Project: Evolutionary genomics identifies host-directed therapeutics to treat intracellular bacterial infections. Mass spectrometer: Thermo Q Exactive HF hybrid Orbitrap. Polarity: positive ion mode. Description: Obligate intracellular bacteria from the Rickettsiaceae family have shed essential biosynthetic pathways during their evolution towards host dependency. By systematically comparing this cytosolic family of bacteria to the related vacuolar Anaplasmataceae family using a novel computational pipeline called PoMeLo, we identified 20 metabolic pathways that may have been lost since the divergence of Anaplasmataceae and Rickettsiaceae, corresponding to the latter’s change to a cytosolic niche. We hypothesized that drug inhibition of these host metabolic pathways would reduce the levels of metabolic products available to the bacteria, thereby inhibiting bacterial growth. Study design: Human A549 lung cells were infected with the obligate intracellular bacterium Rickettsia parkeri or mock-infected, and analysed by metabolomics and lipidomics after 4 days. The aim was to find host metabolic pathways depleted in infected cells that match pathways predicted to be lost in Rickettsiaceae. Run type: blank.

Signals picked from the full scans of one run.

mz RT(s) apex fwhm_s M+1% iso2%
99.011 61 1.3e6 3 - -
96.972 61 1.3e6 3 - -
100.957 61 1.3e6 3 - -
78.999 61 1.2e6 1 - -
147.952 61 1.1e6 2 - -
155.974 61 9.8e5 2 - -
300.897 61 9.4e5 4 - -
210.058 61 9.0e5 2 - -
96.961 61 7.9e5 2 - -
219.174 61 7.7e5 2 - -
144.957 61 7.6e5 2 - -
370.793 61 7.4e5 2 - -
365.800 61 7.0e5 2 - -
105.520 61 6.5e5 1 - -
141.927 61 4.9e5 4 - -
139.123 61 1.2e6 2 - -
304.902 61 1.2e6 2 - -
185.983 61 1.1e6 16 - -
314.850 61 8.5e5 3 - -
141.951 61 7.4e5 2 - -
195.993 61 5.1e5 2 - -
95.973 62 1.3e6 4 - -
120.102 63 1.3e6 3 - -
149.060 63 1.1e6 1 - -
133.927 63 6.4e5 4 - -
356.767 63 5.4e5 3 - -
279.857 63 5.1e5 2 - -
141.964 63 4.6e5 3 - -
149.023 63 4.3e5 4 - -
354.768 63 1.3e6 3 - -
147.977 63 1.2e6 3 - -
130.966 63 1.1e6 5 - -
209.041 63 9.2e5 1 - -
377.829 63 8.9e5 3 - -
582.657 63 8.8e5 2 - -
309.895 63 8.4e5 6 - -
295.870 63 8.4e5 2 - -
462.727 63 8.3e5 2 - -
623.684 63 7.5e5 3 - -
170.961 63 7.5e5 1 - -
112.956 63 6.6e5 6 - -
437.814 63 6.5e5 2 - -
512.727 63 6.4e5 2 - -
504.752 63 6.4e5 3 - -
260.149 63 6.1e5 3 - -
362.802 63 5.8e5 4 - -
432.835 63 5.6e5 2 - -
318.907 63 5.3e5 6 - -
509.745 63 4.9e5 3 - -
384.808 63 4.9e5 4 - -
174.957 63 4.9e5 2 - -
146.947 63 4.7e5 2 - -
625.684 63 3.9e5 4 - -
101.060 63 3.6e5 7 - -
147.013 63 3.4e5 3 - -
580.661 63 3.4e5 2 - -
214.147 63 2.8e5 4 - -
231.159 63 8.9e5 2 - -
512.415 63 8.5e5 2 - -
180.159 63 7.5e5 3 - -
230.211 63 6.9e5 2 - -
95.085 63 5.4e5 6 - -
82.229 63 3.8e5 10 - -
197.153 63 3.7e5 4 - -
653.679 63 3.6e5 6 - -
160.969 63 3.6e5 5 - -
255.232 63 3.5e5 2 - -
158.154 63 3.0e5 13 - -
153.091 63 2.7e5 9 - -
201.865 63 2.5e5 6 - -
113.017 64 9.6e5 2 - -
64.016 64 8.2e5 8 - -
202.996 64 7.8e5 7 - -
211.169 64 7.3e5 3 - -
570.456 64 4.0e5 2 - -
204.991 64 3.6e5 3 - -
109.524 64 2.9e5 14 - -
207.017 64 2.6e5 17 - -
141.949 64 2.1e5 5 - -
117.028 64 2.1e5 8 - -
409.819 64 1.3e6 6 - -
400.845 64 1.3e6 11 - -
403.829 64 8.5e5 6 - -
538.722 64 8.3e5 3 - -
152.995 64 7.7e5 6 - -
236.149 64 7.3e5 2 - -
120.025 64 7.1e5 7 - -
435.819 64 6.8e5 7 - -
137.988 64 6.4e5 14 - -
113.060 64 6.3e5 4 - -
193.159 64 6.3e5 2 - -
553.755 64 5.8e5 2 - -
90.008 64 5.7e5 4 - -
127.968 64 5.6e5 6 - -
234.133 64 5.5e5 3 - -
408.826 64 5.3e5 5 - -
250.178 64 5.3e5 3 - -
115.075 64 5.3e5 4 - -
288.180 64 5.2e5 4 - -
400.822 64 4.9e5 5 - -
82.227 64 4.6e5 11 - -
192.138 64 4.3e5 18 - -
121.023 64 3.7e5 5 - -
398.850 64 3.4e5 8 - -
584.472 64 3.3e5 2 - -
225.148 64 2.3e5 5 - -
556.441 65 6.7e5 2 - -
392.792 65 3.0e5 6 - -
614.483 65 2.8e5 2 - -
115.979 65 2.4e5 3 - -
171.149 65 1.2e6 382 - -
280.175 65 1.1e6 3 - -
218.139 65 9.0e5 2 - -
144.989 65 8.5e5 7 - -
73.065 65 8.0e5 3 - -
191.128 65 6.2e5 4 - -
166.144 65 5.7e5 2 - -
208.154 65 5.2e5 4 - -
145.134 65 4.2e5 3 - -
263.149 65 3.8e5 2 - -
112.519 65 3.8e5 4 - -
239.164 65 3.7e5 2 - -
111.519 65 3.5e5 9 - -
310.222 65 3.0e5 4 - -
403.135 65 1.3e6 2 - -
227.200 65 9.5e5 3 - -
320.207 65 3.8e5 4 - -
332.206 65 3.3e5 2 - -
600.467 66 4.3e5 2 - -
252.181 66 2.0e5 3 - -
182.993 66 1.3e6 9 - -
372.347 66 6.2e5 2 - -
142.123 66 6.1e5 3 - -
214.101 66 5.7e5 4 - -
266.160 66 4.4e5 3 - -
183.032 66 4.2e5 7 - -
116.107 66 3.8e5 7 - -
183.138 66 2.9e5 4 - -
555.752 66 2.2e5 4 - -
183.985 67 1.2e6 21 - -
211.133 67 8.8e5 8 - -
262.165 67 8.7e5 2 - -
111.522 67 8.2e5 13 - -
196.549 67 4.7e5 2 - -
169.086 67 4.4e5 2 - -
229.143 67 4.3e5 4 - -
141.965 67 4.2e5 6 - -
413.993 67 4.1e5 2 - -
651.679 67 3.3e5 6 - -
265.164 67 3.0e5 2 - -
334.186 67 2.9e5 3 - -
423.790 67 2.7e5 4 - -
181.014 67 1.3e6 14 - -
170.985 67 8.2e5 11 - -
180.022 67 7.8e5 11 - -
268.063 67 6.6e5 3 - -
131.533 67 5.6e5 6 - -
183.010 67 5.1e5 14 - -
246.170 67 4.4e5 3 - -
219.195 67 4.1e5 2 - -
111.984 67 4.1e5 26 - -
183.001 67 3.8e5 6 - -
227.128 67 3.3e5 4 - -
180.994 67 2.5e5 6 - -
143.981 67 8.6e5 15 - -
255.207 67 6.6e5 2 - -
62.795 67 5.8e5 2 - -
408.787 67 5.5e5 6 - -
216.196 67 5.3e5 2 - -
227.164 67 5.1e5 3 - -
196.017 67 4.0e5 4 - -
184.018 67 3.9e5 16 - -
213.185 67 3.9e5 2 - -
431.823 67 3.7e5 14 - -
62.796 67 3.4e5 2 - -
258.170 67 2.9e5 2 - -
166.999 67 2.8e5 4 - -
230.084 67 2.6e5 14 - -
276.180 67 2.4e5 4 - -
426.798 67 2.4e5 13 - -
612.374 67 1.8e5 2 - -
99.044 67 1.8e5 4 - -
314.146 67 1.8e5 6 - -
455.171 68 4.3e5 2 - -
85.318 68 3.9e5 2 - -
436.226 68 3.6e5 2 - -
296.243 68 2.8e5 2 - -
197.117 68 2.5e5 4 - -
254.047 68 2.2e5 3 - -
209.154 68 1.9e5 3 - -
445.819 68 1.9e5 6 - -
152.128 68 1.3e6 2 - -
278.160 68 1.3e6 3 - -
324.202 68 7.9e5 2 - -
245.211 68 5.5e5 5 - -
235.149 68 3.5e5 2 - -
85.320 68 3.0e5 2 - -
688.519 68 2.8e5 2 - -
306.191 68 2.3e5 4 - -
144.950 68 2.2e5 8 - -
